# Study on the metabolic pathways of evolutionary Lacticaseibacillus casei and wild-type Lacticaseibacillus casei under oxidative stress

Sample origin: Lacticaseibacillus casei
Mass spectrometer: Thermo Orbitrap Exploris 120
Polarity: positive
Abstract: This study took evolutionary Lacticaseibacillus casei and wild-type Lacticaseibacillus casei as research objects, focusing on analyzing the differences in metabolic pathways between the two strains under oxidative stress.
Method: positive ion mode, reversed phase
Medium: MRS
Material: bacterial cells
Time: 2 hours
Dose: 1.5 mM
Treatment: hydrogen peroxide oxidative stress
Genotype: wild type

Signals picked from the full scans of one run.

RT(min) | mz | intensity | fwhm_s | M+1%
3.38 | 309.5366 | 2.4e6 | 3 | 64
3.38 | 374.2386 | 2.2e6 | 2 | -
3.38 | 795.4609 | 2.1e6 | 1 | -
3.39 | 628.3310 | 1.1e7 | 3 | 29
3.39 | 360.2130 | 1.0e7 | 5 | 19
3.39 | 757.3686 | 8.5e6 | 2 | 77
3.39 | 722.3185 | 8.3e6 | 2 | 38
3.39 | 448.2755 | 4.1e6 | 3 | 31
3.39 | 890.4417 | 3.9e6 | 4 | 31
3.39 | 599.3905 | 3.7e6 | 2 | 30
3.39 | 467.2135 | 2.5e6 | 2 | -
3.39 | 671.3463 | 2.0e6 | 2 | 99
3.39 | 642.3464 | 7.9e6 | 2 | 34
3.39 | 407.7321 | 3.3e6 | 3 | 46
3.39 | 633.3259 | 2.3e6 | 2 | -
3.40 | 336.1917 | 3.6e6 | 2 | -
3.40 | 964.4692 | 3.4e6 | 2 | 100
3.40 | 731.8893 | 2.2e6 | 2 | 60
3.40 | 243.1340 | 7.2e6 | 3 | 13
3.40 | 552.2536 | 5.5e6 | 2 | 67
3.40 | 771.3899 | 3.9e6 | 3 | -
3.40 | 692.3253 | 3.8e6 | 2 | 44
3.40 | 597.2888 | 3.6e6 | 2 | 38
3.40 | 320.1606 | 2.7e6 | 3 | -
3.40 | 856.4427 | 2.6e6 | 3 | 48
3.40 | 475.2398 | 1.9e6 | 4 | -
3.41 | 455.2141 | 1.5e7 | 2 | 22
3.41 | 610.3565 | 1.3e7 | 2 | 29
3.41 | 393.2098 | 1.3e7 | 2 | 18
3.41 | 245.1860 | 1.2e7 | 3 | 13
3.41 | 667.3781 | 8.1e6 | 2 | 33
3.41 | 263.1028 | 5.8e6 | 2 | 16
3.41 | 729.3431 | 5.4e6 | 2 | 78
3.41 | 487.2402 | 4.3e6 | 2 | 29
3.41 | 496.7749 | 4.3e6 | 2 | 47
3.41 | 432.2804 | 4.2e6 | 2 | 20
3.41 | 244.6575 | 3.9e6 | 2 | -
3.41 | 342.2495 | 3.0e6 | 2 | -
3.41 | 658.6883 | 2.3e6 | 2 | 67
3.41 | 448.2309 | 2.3e6 | 2 | 56
3.41 | 810.4074 | 2.1e6 | 3 | 74
3.41 | 529.2985 | 1.1e7 | 2 | 26
3.41 | 853.4132 | 1.1e7 | 2 | 85
3.41 | 657.3575 | 5.2e6 | 2 | 60
3.41 | 314.2174 | 5.2e6 | 2 | -
3.41 | 297.1908 | 3.9e6 | 2 | -
3.41 | 546.2943 | 3.3e6 | 2 | -
3.41 | 716.8815 | 2.9e6 | 2 | 69
3.42 | 330.2389 | 1.3e7 | 3 | 18
3.42 | 492.2087 | 8.7e6 | 2 | 28
3.42 | 307.6791 | 6.6e6 | 2 | 38
3.42 | 278.1857 | 6.0e6 | 2 | 33
3.42 | 302.1500 | 5.0e6 | 2 | 21
3.42 | 277.1184 | 3.7e6 | 2 | -
3.42 | 300.1079 | 3.2e6 | 4 | -
3.42 | 594.7897 | 2.9e6 | 2 | -
3.42 | 674.3512 | 2.4e6 | 3 | 30
3.42 | 358.1611 | 6.3e6 | 3 | 17
3.42 | 635.2855 | 4.1e6 | 2 | 32
3.42 | 427.2191 | 3.4e6 | 2 | -
3.42 | 318.1466 | 2.8e6 | 3 | -
3.42 | 802.9064 | 2.3e6 | 3 | 99
3.42 | 185.1285 | 2.0e6 | 2 | -
3.43 | 403.2553 | 3.5e6 | 2 | -
3.43 | 564.6168 | 3.3e6 | 2 | 82
3.43 | 762.3496 | 2.8e6 | 2 | 53
3.43 | 700.3530 | 2.5e6 | 2 | -
3.43 | 229.0972 | 4.4e6 | 2 | -
3.43 | 723.8897 | 3.0e6 | 3 | -
3.43 | 723.4049 | 2.5e6 | 2 | -
3.44 | 272.1858 | 3.0e6 | 2 | -
3.44 | 478.2493 | 2.9e6 | 3 | 96
3.44 | 653.0229 | 2.1e6 | 3 | 93
3.44 | 532.2976 | 2.0e6 | 3 | -
3.44 | 113.0961 | 6.4e6 | 2 | -
3.44 | 821.4524 | 5.9e6 | 2 | 39
3.44 | 731.8525 | 4.5e6 | 2 | 83
3.44 | 543.3141 | 4.3e6 | 4 | -
3.44 | 413.7268 | 4.2e6 | 3 | 49
3.44 | 411.2302 | 2.9e6 | 2 | 50
3.44 | 431.2503 | 2.8e6 | 4 | -
3.44 | 391.1978 | 2.5e6 | 2 | -
3.44 | 402.2334 | 2.2e6 | 2 | -
3.44 | 211.1441 | 2.2e6 | 2 | -
3.44 | 640.2949 | 2.1e6 | 2 | -
3.44 | 606.3173 | 2.1e6 | 3 | 58
3.44 | 651.8022 | 7.4e6 | 3 | 59
3.44 | 180.1019 | 5.8e6 | 2 | 11
3.44 | 344.1341 | 5.7e6 | 3 | 20
3.44 | 649.8049 | 5.7e6 | 3 | 64
3.44 | 326.1236 | 5.3e6 | 2 | 23
3.44 | 440.2505 | 4.3e6 | 2 | 27
3.44 | 772.4218 | 3.0e6 | 3 | 42
3.44 | 231.1128 | 2.5e6 | 2 | -
3.44 | 322.2120 | 2.5e6 | 3 | -
3.44 | 956.4709 | 2.5e6 | 2 | 92
3.44 | 213.1597 | 2.3e6 | 2 | -
3.44 | 381.2118 | 2.1e6 | 3 | -
3.45 | 696.3813 | 5.6e6 | 3 | -
3.45 | 456.2817 | 5.1e6 | 3 | 26
